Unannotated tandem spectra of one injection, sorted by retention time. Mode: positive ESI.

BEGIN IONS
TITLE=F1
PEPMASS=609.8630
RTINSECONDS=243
80.0539 12
89.0601 100
102.0677 16
124.0799 31
131.0683 8
133.0867 77
134.0888 6
144.0766 9
146.0964 9
155.0986 8
166.0922 17
168.1095 9
177.1129 43
188.1026 20
199.1247 8
210.1153 11
221.1385 22
232.1313 14
243.1548 9
251.0792 6
265.1656 11
283.1738 8
END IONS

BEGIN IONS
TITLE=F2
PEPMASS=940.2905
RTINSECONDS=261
87.0419 19
89.0577 77
102.0642 11
117.0893 9
124.0785 22
131.0685 8
133.0839 100
134.0874 13
144.0742 8
146.0918 17
161.1153 10
177.1090 60
188.1003 9
221.1353 31
243.1478 9
265.1619 16
357.2737 13
937.8072 9
938.0662 10
938.3040 8
938.5626 12
940.2924 21
END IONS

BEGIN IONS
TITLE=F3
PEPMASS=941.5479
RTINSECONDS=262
87.0416 14
89.0570 76
102.0640 12
117.0883 12
124.0779 24
131.0679 12
133.0827 100
144.0736 11
155.0934 8
166.0856 8
177.1072 60
178.1115 8
201.1611 9
219.1138 8
221.1340 23
243.1479 16
265.1535 14
357.2691 77
358.2768 13
938.5344 9
938.7856 12
939.7872 8
END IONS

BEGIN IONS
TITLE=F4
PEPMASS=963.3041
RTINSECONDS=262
87.0408 15
89.0571 71
117.0880 13
124.0771 14
133.0823 100
144.0715 9
166.0880 13
168.1030 9
177.1069 44
199.1196 13
221.1340 28
222.1345 8
243.1489 10
265.1546 8
397.2602 17
959.5607 9
959.8269 16
960.5589 17
960.7992 28
961.0517 18
961.3112 14
961.7988 20
END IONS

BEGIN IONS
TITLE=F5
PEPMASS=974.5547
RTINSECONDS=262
87.0421 16
89.0565 63
102.0646 30
117.0870 12
124.0757 22
133.0821 100
144.0728 13
155.0930 12
177.1077 42
221.1305 29
265.1565 24
309.1837 13
970.8236 15
971.0705 11
971.5580 20
971.8087 26
972.0636 18
972.3129 13
972.5571 11
972.7985 19
973.0472 22
974.5551 26
END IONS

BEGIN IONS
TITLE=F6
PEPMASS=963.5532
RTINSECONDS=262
87.0407 15
89.0567 62
102.0650 18
117.0872 10
124.0784 16
133.0816 100
144.0752 15
146.0886 13
161.1116 12
177.1078 43
221.1302 27
243.1436 14
265.1537 16
353.2072 16
357.2712 13
397.2598 51
960.5566 15
960.7947 14
961.0430 22
961.5588 12
961.7847 21
962.0335 15
END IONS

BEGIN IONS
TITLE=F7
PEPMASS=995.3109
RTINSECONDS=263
87.0404 11
89.0565 88
117.0858 12
124.0766 30
133.0806 100
144.0732 18
146.0905 28
166.0883 10
177.1049 40
188.0974 13
190.1144 10
210.1048 12
221.1312 24
232.1234 12
243.1457 15
789.4238 11
992.5651 15
992.8334 23
993.0862 14
993.5648 12
993.8035 21
995.3026 23
END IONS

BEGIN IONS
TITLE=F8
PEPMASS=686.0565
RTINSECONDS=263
80.0525 14
87.0417 19
89.0574 82
102.0654 20
117.0884 12
124.0785 30
133.0829 100
144.0738 23
146.0911 24
155.0964 16
166.0865 17
168.1030 20
177.1080 71
188.0993 20
190.1173 11
199.1211 15
210.1126 15
221.1335 29
232.1252 11
243.1460 13
254.1357 8
265.1571 7
END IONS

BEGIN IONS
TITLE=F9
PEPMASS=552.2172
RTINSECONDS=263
80.0532 36
87.0415 23
89.0575 100
102.0652 51
117.0885 11
124.0782 60
133.0828 95
146.0911 36
155.0966 24
166.0857 13
168.1028 19
177.1085 68
188.0979 9
190.1177 10
199.1208 13
221.1342 24
413.2287 20
431.2392 9
493.1854 11
511.1936 13
529.2007 26
530.2099 12
END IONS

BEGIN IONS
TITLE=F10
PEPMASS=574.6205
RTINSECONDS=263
80.0526 28
87.0420 19
89.0573 100
102.0652 45
117.0879 8
124.0777 47
131.0679 7
133.0828 96
134.0858 6
144.0746 9
146.0906 34
155.0960 24
166.0864 9
168.1036 22
177.1084 63
188.0989 10
190.1160 7
199.1224 15
210.1121 6
221.1337 20
243.1466 8
265.1593 7
END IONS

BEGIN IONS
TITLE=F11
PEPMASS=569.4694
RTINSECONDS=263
80.0525 29
87.0419 20
89.0574 100
90.0613 6
102.0654 45
117.0880 9
124.0778 52
131.0664 7
133.0829 96
134.0859 7
144.0744 9
146.0908 35
155.0959 29
166.0862 10
168.1033 18
175.0908 7
177.1083 58
188.0988 10
190.1167 8
199.1214 16
221.1346 26
265.1583 7
END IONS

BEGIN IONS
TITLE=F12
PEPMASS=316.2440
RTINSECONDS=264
85.0265 44
86.0320 7
94.0301 4
105.0338 6
128.0596 3
129.9307 3
137.1309 6
144.0994 9
149.0583 25
160.0912 3
161.1340 4
195.0388 4
228.1231 3
232.1297 6
238.1012 4
245.1226 4
252.1418 3
255.1007 3
257.1707 12
258.1790 3
289.1166 3
316.2448 100
END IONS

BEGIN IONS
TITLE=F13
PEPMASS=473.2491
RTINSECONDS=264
80.0526 6
87.0426 3
89.0563 7
102.0659 7
119.0875 5
124.0792 12
131.0746 4
133.0855 6
135.1187 7
147.1141 7
149.1319 10
163.1445 3
168.1052 4
177.1105 11
177.1617 4
195.1350 4
221.1534 4
275.1995 10
289.2141 4
357.2749 100
358.2762 22
376.2871 5
END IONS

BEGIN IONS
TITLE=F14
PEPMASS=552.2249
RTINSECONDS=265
80.0537 24
87.0421 14
89.0589 80
102.0664 47
124.0801 46
133.0845 100
144.0747 14
146.0935 27
155.0990 15
166.0892 21
168.1063 15
177.1107 64
188.1031 14
199.1237 16
210.1162 13
221.1367 20
413.2339 18
431.2416 12
493.1859 14
511.1974 19
529.2083 68
530.2119 20
END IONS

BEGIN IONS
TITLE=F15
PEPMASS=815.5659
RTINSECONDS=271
159.1165 3
199.1472 3
213.1634 4
245.1539 5
247.1682 3
259.1708 3
261.1861 3
337.2521 4
353.2476 4
355.2638 100
356.2664 23
357.2688 3
371.2583 22
372.2621 6
373.2740 78
374.2776 20
375.2815 3
389.2683 3
391.2852 5
797.5579 3
799.5705 4
815.5684 5
END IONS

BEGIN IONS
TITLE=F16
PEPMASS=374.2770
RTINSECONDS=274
119.0851 3
133.1013 3
145.1007 6
147.1171 3
157.1006 3
159.1166 6
171.1169 3
185.1323 5
199.1481 6
213.1634 7
227.1795 5
239.1799 13
245.1535 8
254.2030 7
255.2084 3
273.1846 4
319.2422 3
337.2537 6
355.2635 100
356.2667 31
357.2698 3
374.2772 9
END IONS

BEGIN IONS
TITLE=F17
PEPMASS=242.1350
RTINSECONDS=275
81.0689 12
107.0834 7
119.0866 6
134.0486 7
145.1013 6
158.0809 6
159.0697 6
160.1238 6
169.0701 10
177.0178 6
178.0910 8
184.0948 8
190.0962 8
191.1037 11
203.1005 11
206.1102 13
212.1088 10
215.1192 21
224.1255 45
228.1016 6
233.1305 100
242.1350 68
END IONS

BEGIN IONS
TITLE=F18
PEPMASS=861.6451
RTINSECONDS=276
127.1117 12
133.0876 6
227.1772 9
355.2643 29
356.2662 6
363.3032 14
373.2776 11
381.3131 100
382.3189 23
399.3264 100
400.3306 22
401.3308 7
409.1572 9
417.3327 36
418.3388 13
435.3453 28
453.3551 19
654.4401 8
654.9486 10
843.6405 9
857.5330 6
861.6407 27
END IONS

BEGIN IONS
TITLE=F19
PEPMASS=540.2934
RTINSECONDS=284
85.0314 15
129.0988 18
142.9395 58
146.0734 11
162.1133 31
227.1165 11
232.1296 13
269.1352 12
317.6674 12
320.1187 16
405.3151 14
415.2575 12
416.2052 14
423.3166 15
424.3300 16
441.3361 16
459.3480 100
460.3480 42
461.3481 17
499.2115 14
504.3172 13
506.3294 17
END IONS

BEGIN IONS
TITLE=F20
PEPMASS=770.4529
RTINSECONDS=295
276.2664 7
282.2791 15
294.2788 7
306.2758 5
330.2794 7
360.2874 8
396.3122 15
408.3053 15
410.3242 6
426.3225 34
427.3306 9
444.3362 20
445.3324 5
572.3798 5
588.3770 20
606.3860 34
607.3732 9
734.4414 7
735.4351 6
752.4451 14
753.4404 8
770.4558 100
END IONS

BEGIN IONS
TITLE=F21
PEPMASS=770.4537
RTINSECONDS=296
170.0805 8
264.2693 7
276.2726 8
282.2819 28
288.2658 5
306.2889 5
307.2794 5
336.2946 5
360.2905 7
396.3094 13
397.3117 5
408.3061 14
426.3210 43
427.3285 14
444.3383 15
570.3688 5
588.3719 24
606.3845 29
607.3870 14
752.4438 23
753.4395 7
770.4545 100
END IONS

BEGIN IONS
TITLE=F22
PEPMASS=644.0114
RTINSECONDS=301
80.0564 12
89.0579 14
133.0831 17
146.0917 32
166.0889 13
177.1106 10
199.1249 13
221.1386 10
291.1725 11
302.1266 15
317.6896 15
395.2058 11
407.0855 10
412.3313 13
473.2336 10
544.1534 12
562.1404 12
626.3600 11
641.0120 19
641.2685 12
641.4092 11
644.0113 100
END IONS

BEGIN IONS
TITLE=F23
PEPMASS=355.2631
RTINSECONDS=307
84.0788 6
85.0276 14
119.0861 15
121.1017 12
127.0704 6
130.0851 10
135.8855 7
138.1394 8
147.1111 7
149.0611 7
156.0353 7
161.1332 9
175.1262 7
190.8583 7
193.1275 10
239.0317 12
245.1598 8
262.2184 7
297.2059 10
311.7393 8
337.2511 8
355.2617 100
END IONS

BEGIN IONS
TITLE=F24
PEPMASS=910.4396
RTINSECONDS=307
140.0701 6
170.0760 4
188.0941 8
197.0304 5
202.1919 4
206.1077 5
220.0392 17
276.0618 6
294.0636 9
299.2589 60
300.2615 14
462.3443 5
496.2101 4
500.2834 13
518.2898 79
519.2943 17
548.2953 13
551.3259 5
728.3672 6
892.4229 8
893.4247 6
910.4400 100
END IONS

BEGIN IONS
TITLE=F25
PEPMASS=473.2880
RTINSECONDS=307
75.0420 11
81.0684 4
131.0576 5
183.1714 5
220.0900 5
236.1703 4
237.9441 5
240.1760 5
240.2342 26
278.7877 7
316.0304 5
355.2607 11
375.9840 6
392.6644 6
401.6764 7
409.6804 5
413.2676 48
414.2681 10
431.2693 7
470.3951 5
471.3287 6
473.2849 100
END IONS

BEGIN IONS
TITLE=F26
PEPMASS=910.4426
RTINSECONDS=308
134.0597 4
140.0708 5
152.0683 7
188.0906 8
206.1016 4
220.0378 13
268.2569 5
294.0778 5
299.2575 57
300.2604 18
440.2667 5
500.2775 17
501.2774 4
514.2086 4
518.2875 66
519.2836 11
548.3029 10
549.2989 5
566.3096 4
747.3810 5
892.4292 12
910.4413 100
END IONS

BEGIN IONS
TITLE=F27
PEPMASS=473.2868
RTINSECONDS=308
75.0462 13
123.0823 6
133.0851 12
210.9646 6
236.1705 7
240.2337 17
252.2343 6
269.1861 8
283.1350 9
299.2550 9
342.2878 7
347.1662 6
392.6667 12
394.0339 7
401.6637 11
413.2669 17
414.2769 7
444.0591 9
453.1757 8
466.1811 6
471.4207 6
473.2850 100
END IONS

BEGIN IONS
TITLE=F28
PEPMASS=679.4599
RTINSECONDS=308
124.0854 3
138.0517 2
162.1146 3
184.0757 3
197.1130 3
204.0877 2
287.1511 3
365.1249 4
411.2267 3
412.2185 3
496.3036 2
617.2484 3
617.3465 2
619.2423 3
626.7774 3
632.8156 3
633.0658 3
647.2640 3
653.3254 2
676.3946 3
677.3123 4
679.4604 100
END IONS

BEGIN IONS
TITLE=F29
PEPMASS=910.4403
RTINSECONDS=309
170.0877 10
188.0934 13
206.0978 7
268.2708 11
294.0763 23
299.2591 96
300.2609 12
324.0689 8
350.1416 7
361.1544 7
462.3563 9
500.2847 16
514.2908 9
515.2935 10
518.2296 7
518.2885 93
519.2918 32
548.2961 12
549.2956 13
584.3134 7
681.7177 8
910.4384 100
END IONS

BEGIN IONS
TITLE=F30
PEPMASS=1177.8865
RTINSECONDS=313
275.2012 2
339.2668 3
357.2790 100
358.2829 26
359.2860 4
375.2886 12
376.2913 2
767.5832 2
785.5928 36
786.5968 18
787.6008 5
END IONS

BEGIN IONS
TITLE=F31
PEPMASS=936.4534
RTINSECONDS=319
122.0629 14
140.0664 17
142.0255 11
188.0906 17
220.0340 18
241.1363 11
298.1228 12
299.1330 13
318.2914 13
325.2738 100
326.2772 11
327.2757 14
350.1408 11
452.2687 11
526.2939 10
532.2864 12
540.3165 18
544.2995 52
545.3106 20
753.3202 11
932.4588 12
936.4608 55
END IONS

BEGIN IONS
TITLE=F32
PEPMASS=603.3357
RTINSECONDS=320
86.0582 7
122.0578 17
140.0666 13
152.0701 34
165.0879 12
188.0914 56
206.1030 19
220.0346 7
276.0639 8
286.0671 13
299.2571 100
300.2595 17
337.1096 8
500.2713 7
518.2874 57
519.2938 16
548.3078 8
549.3050 8
566.3103 25
584.3243 35
585.3297 15
603.3358 77
END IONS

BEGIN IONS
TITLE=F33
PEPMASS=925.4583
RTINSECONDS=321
140.0704 11
152.0673 8
170.0828 14
188.0913 10
220.0368 16
294.0735 8
313.2742 100
314.2791 25
490.2844 6
514.2936 26
515.2888 6
532.3064 100
533.3092 27
534.3051 7
562.3141 17
580.3435 6
677.9720 7
778.4026 11
906.4556 6
922.0116 19
923.0175 6
925.4692 27
END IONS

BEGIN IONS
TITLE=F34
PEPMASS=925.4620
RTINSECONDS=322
122.0587 7
140.0705 7
152.0713 10
170.0817 5
188.0928 12
220.0399 13
276.0604 5
294.0772 9
313.2738 100
314.2784 26
514.2945 11
515.2980 5
532.3036 89
533.3073 27
534.3096 9
562.3149 10
563.3170 6
580.3228 7
742.3757 5
778.3942 7
906.4594 11
925.4609 40
END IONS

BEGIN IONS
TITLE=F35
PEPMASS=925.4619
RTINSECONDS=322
122.0602 8
140.0706 9
152.0703 5
188.0935 8
220.0365 11
294.0739 9
313.2744 88
314.2787 20
514.2923 12
515.2938 4
532.3040 100
533.3080 25
534.3051 5
562.3130 17
563.3185 4
580.3232 7
742.3805 5
760.3867 5
778.4023 6
906.4453 10
922.0073 4
925.4618 59
END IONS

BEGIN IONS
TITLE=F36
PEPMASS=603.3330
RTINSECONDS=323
122.0596 14
140.0710 13
152.0700 15
165.0916 10
188.0921 56
189.0954 5
206.1048 11
220.0337 6
294.0737 9
299.2579 100
300.2624 23
341.3109 9
500.2807 7
518.2874 46
519.2828 8
519.3088 8
548.2974 5
566.3068 23
567.3124 9
584.3176 25
585.3262 9
603.3376 26
END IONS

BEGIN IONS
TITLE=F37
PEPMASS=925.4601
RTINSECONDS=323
122.0596 6
140.0698 8
152.0699 6
170.0808 4
188.0911 9
220.0367 11
294.0751 10
313.2740 100
314.2780 20
514.2944 16
532.3046 94
533.3067 30
534.3090 6
562.3135 12
580.3253 4
742.3775 5
760.3865 4
778.4014 8
906.4530 12
907.4500 6
922.0070 6
925.4626 71
END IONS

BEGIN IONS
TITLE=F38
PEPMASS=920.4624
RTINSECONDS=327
104.1080 10
140.0674 7
220.0356 15
252.2716 9
276.0642 18
282.2803 100
283.2836 28
294.0759 8
300.2908 74
301.2950 12
313.2795 26
314.2769 16
468.3069 12
510.3065 8
528.3085 56
529.3165 18
532.3076 21
533.2959 12
559.3238 7
576.3350 8
622.0244 11
920.4604 40
END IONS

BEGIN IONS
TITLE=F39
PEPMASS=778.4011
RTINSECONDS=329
140.0683 16
152.0732 16
170.0802 13
186.1439 6
188.0922 22
282.2793 16
294.0707 7
300.2914 26
301.3062 7
313.2758 78
314.2798 22
387.3072 7
459.3184 7
514.2994 14
532.3040 43
533.3071 21
544.3098 8
562.3169 12
580.3218 9
742.3887 13
760.4224 7
778.4016 100
END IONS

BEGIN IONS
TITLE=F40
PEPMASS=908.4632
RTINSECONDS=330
122.0602 15
134.0564 5
140.0716 7
152.0698 8
170.0833 5
188.0938 8
202.0281 4
220.0375 27
276.0645 18
282.2818 5
300.2893 5
438.2942 6
468.3192 15
469.3180 8
516.3081 100
517.3124 20
518.3195 11
546.3184 12
547.3230 8
564.3359 5
890.4445 7
908.4647 61
END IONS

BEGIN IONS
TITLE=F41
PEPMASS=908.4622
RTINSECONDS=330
122.0599 11
134.0602 4
140.0716 6
152.0693 7
170.0808 4
188.0914 6
220.0360 15
276.0637 15
468.3230 25
469.3224 5
516.2535 4
516.3088 93
517.3120 19
518.3203 6
546.3198 14
547.3155 5
564.3251 5
726.3859 7
762.4044 8
890.4520 9
891.4641 3
908.4649 100
END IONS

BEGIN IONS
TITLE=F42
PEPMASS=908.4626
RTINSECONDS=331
122.0590 14
140.0705 6
152.0706 7
170.0815 3
188.0928 9
220.0358 18
276.0616 11
306.0745 3
350.1473 4
468.3278 18
469.3322 5
516.3109 100
517.3107 26
518.3198 11
546.3196 14
547.3171 5
564.3298 4
744.3945 4
762.4025 5
890.4500 4
891.4526 5
908.4622 91
END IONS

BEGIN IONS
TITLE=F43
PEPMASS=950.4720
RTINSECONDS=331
122.0594 11
140.0695 10
145.0487 10
152.0741 16
220.0331 12
282.2802 14
294.0727 8
339.2903 100
340.2903 25
350.1411 8
480.2948 6
487.2943 12
540.3070 13
541.3162 7
558.3224 94
559.3235 24
560.3307 12
588.3325 23
606.3499 8
804.4182 11
932.4632 6
950.4789 99
END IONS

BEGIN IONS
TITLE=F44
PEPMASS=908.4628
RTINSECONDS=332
122.0594 11
140.0702 6
152.0682 5
170.0795 6
188.0924 7
220.0382 26
276.0622 25
438.3059 8
468.3118 10
498.2996 5
516.2225 4
516.3112 100
517.3179 23
518.3239 9
528.3193 4
546.3169 14
547.3206 4
564.3285 5
622.0287 4
890.4566 5
891.4375 5
908.4619 45
END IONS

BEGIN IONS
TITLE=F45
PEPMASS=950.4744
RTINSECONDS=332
140.0706 13
152.0706 12
188.0911 13
220.0323 6
282.2766 9
283.2884 7
294.0760 25
300.2800 7
300.3089 8
339.2906 75
340.2927 30
341.2862 8
487.2915 9
540.3151 14
541.3237 12
558.3186 100
559.3253 27
588.3304 24
606.3437 6
932.4921 6
933.4741 6
950.4826 53
END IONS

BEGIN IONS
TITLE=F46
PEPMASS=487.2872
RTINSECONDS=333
104.1084 5
145.0524 6
162.1132 9
199.2263 6
207.1008 6
275.1524 6
278.1648 5
307.2663 5
323.3129 9
347.1773 5
347.7052 5
431.2112 12
454.9881 6
469.6989 5
484.2481 7
484.2950 5
484.3459 6
485.1960 5
485.2745 7
485.3524 17
485.3958 6
487.2894 100
END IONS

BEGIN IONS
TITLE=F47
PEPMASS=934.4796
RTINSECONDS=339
122.0593 14
140.0710 10
152.0721 12
184.0730 7
188.0918 15
220.0397 10
276.0635 10
327.2912 19
328.2909 6
433.2250 5
494.3217 35
495.3261 13
528.3026 6
542.3261 100
543.3266 18
544.3380 7
546.3259 7
572.3429 6
573.3404 6
638.3301 9
639.3157 6
934.4743 64
END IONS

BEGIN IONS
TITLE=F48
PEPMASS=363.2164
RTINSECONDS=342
86.0962 4
123.1175 2
130.0650 2
145.1051 2
161.1284 2
167.0676 2
173.0917 2
200.8545 2
205.0802 2
214.1105 2
268.8009 2
290.9969 2
297.2433 2
298.2315 2
319.1923 3
320.0204 2
329.2768 2
346.2896 2
361.2184 2
361.2883 3
361.3261 2
363.2148 100
END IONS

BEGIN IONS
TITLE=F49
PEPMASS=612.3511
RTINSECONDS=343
122.0597 22
140.0729 9
152.0692 11
170.0787 8
188.0916 50
189.0949 5
202.1092 4
206.1023 15
220.0351 7
276.0609 8
282.2772 5
294.0735 8
313.2744 100
314.2780 14
514.2950 7
528.3089 18
529.3105 8
532.3050 49
533.3203 5
580.3240 24
598.3348 18
612.3502 21
END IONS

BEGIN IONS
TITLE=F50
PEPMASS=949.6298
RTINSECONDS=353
124.9996 2
140.0711 3
184.0741 100
185.0776 3
188.0935 3
220.0375 3
341.3072 22
342.3087 4
478.3346 2
496.3429 88
497.3463 22
498.3438 5
542.3226 5
560.3370 19
561.3426 6
590.3473 3
END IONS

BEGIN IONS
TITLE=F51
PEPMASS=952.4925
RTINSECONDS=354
184.0743 100
185.0769 6
188.0932 3
220.0392 2
294.0771 2
341.3072 21
342.3089 5
478.3315 2
496.3426 91
497.3461 29
498.3470 5
542.3270 4
560.3372 21
561.3413 6
590.3505 4
952.4947 18
END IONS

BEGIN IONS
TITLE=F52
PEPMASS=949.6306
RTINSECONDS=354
124.9997 2
140.0710 2
184.0741 100
185.0784 7
220.0379 2
341.3073 17
342.3135 4
478.3327 3
496.3427 99
497.3455 27
498.3472 4
542.3304 2
560.3386 16
561.3404 5
590.3483 2
END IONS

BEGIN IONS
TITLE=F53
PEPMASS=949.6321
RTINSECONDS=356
104.1074 3
184.0747 45
185.0770 2
478.3327 3
496.3434 100
497.3463 25
498.3490 4
560.3394 2
END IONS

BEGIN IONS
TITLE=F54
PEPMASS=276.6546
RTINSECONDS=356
81.0714 13
109.1014 13
136.9335 26
153.0036 16
162.9462 16
163.0197 19
167.0499 19
184.0737 100
192.9650 17
198.9693 28
215.1867 13
228.9819 24
229.9799 13
237.1842 13
240.0990 17
241.1191 16
242.0565 14
242.1170 14
247.1265 17
259.8393 13
264.0116 27
268.1477 30
END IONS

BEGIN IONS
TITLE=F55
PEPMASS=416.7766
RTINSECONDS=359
104.1077 18
124.9998 4
175.1457 2
184.0754 46
185.0780 4
240.0994 4
243.0956 3
261.1026 6
268.1556 3
277.1533 10
319.1997 4
331.2136 4
337.2107 41
338.2109 9
341.2666 2
355.2190 60
356.2175 14
357.2262 4
374.2296 2
407.7808 4
414.3696 5
416.7756 100
END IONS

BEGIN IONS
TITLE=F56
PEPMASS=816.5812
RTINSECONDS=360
104.1076 7
146.9828 3
313.2768 5
459.2528 27
460.2567 5
518.3265 100
519.3296 27
520.3300 5
END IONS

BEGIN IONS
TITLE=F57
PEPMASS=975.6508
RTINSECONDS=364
104.1079 6
184.0755 36
185.0777 4
313.2803 2
459.2535 4
478.3319 2
496.3457 100
497.3514 21
498.3494 5
518.3297 11
519.3299 3
522.3556 3
END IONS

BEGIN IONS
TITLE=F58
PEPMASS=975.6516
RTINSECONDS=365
104.1076 6
184.0752 39
459.2552 3
478.3362 3
496.3467 100
497.3494 26
498.3505 4
518.3273 14
519.3350 4
522.3593 2
END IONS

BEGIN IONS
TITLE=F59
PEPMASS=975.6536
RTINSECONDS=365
104.1075 4
184.0756 34
185.0770 3
459.2515 4
478.3365 4
496.3455 100
497.3495 25
498.3560 5
518.3282 14
END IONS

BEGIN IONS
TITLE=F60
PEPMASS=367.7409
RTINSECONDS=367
86.0992 18
104.1080 33
125.0011 12
154.9450 19
167.0455 24
178.0544 13
180.9595 17
184.0742 66
216.9810 13
240.1050 17
244.0301 12
275.1579 61
277.1589 100
278.1537 13
286.1636 56
293.1594 22
296.0609 13
297.1685 31
307.2648 12
314.0697 28
331.2166 17
365.3159 18
END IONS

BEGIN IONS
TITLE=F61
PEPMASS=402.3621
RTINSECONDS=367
85.0283 12
85.1017 4
95.0856 2
109.0992 2
121.0670 2
183.1756 10
184.1834 2
201.1879 15
202.1898 3
219.1994 8
283.2666 95
284.2712 23
313.2773 15
314.2762 3
337.1105 2
341.2769 2
382.3272 2
384.3146 3
400.3489 23
402.3633 100
END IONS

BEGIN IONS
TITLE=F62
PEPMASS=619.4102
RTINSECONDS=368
212.9179 6
243.9431 8
245.9404 18
246.9234 8
247.9346 8
267.9458 5
269.9412 6
287.9509 6
289.9482 7
290.9307 6
291.9409 5
329.9596 6
331.9583 9
351.9637 6
393.9741 13
413.9837 8
455.9954 9
475.9998 11
477.9944 14
540.0149 31
558.0212 15
619.4105 100
END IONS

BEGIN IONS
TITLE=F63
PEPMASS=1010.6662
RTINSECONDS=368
104.1073 9
146.9843 3
313.2782 5
438.3016 3
459.2549 41
460.2574 8
496.3459 2
515.3259 24
516.3301 5
518.3281 100
519.3315 24
520.3341 5
END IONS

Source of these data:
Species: Homo sapiens
Acquired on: impact
Preparation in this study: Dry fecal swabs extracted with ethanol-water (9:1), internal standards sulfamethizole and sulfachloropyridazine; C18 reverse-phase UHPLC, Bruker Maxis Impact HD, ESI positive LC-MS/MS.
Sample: clinical group: healthy; material: feces; method: C18 reverse phase, ESI positive, Maxis Impact HD; time: day 2; extract: ethanol-water (9:1)
Study: Malawi Legume Study
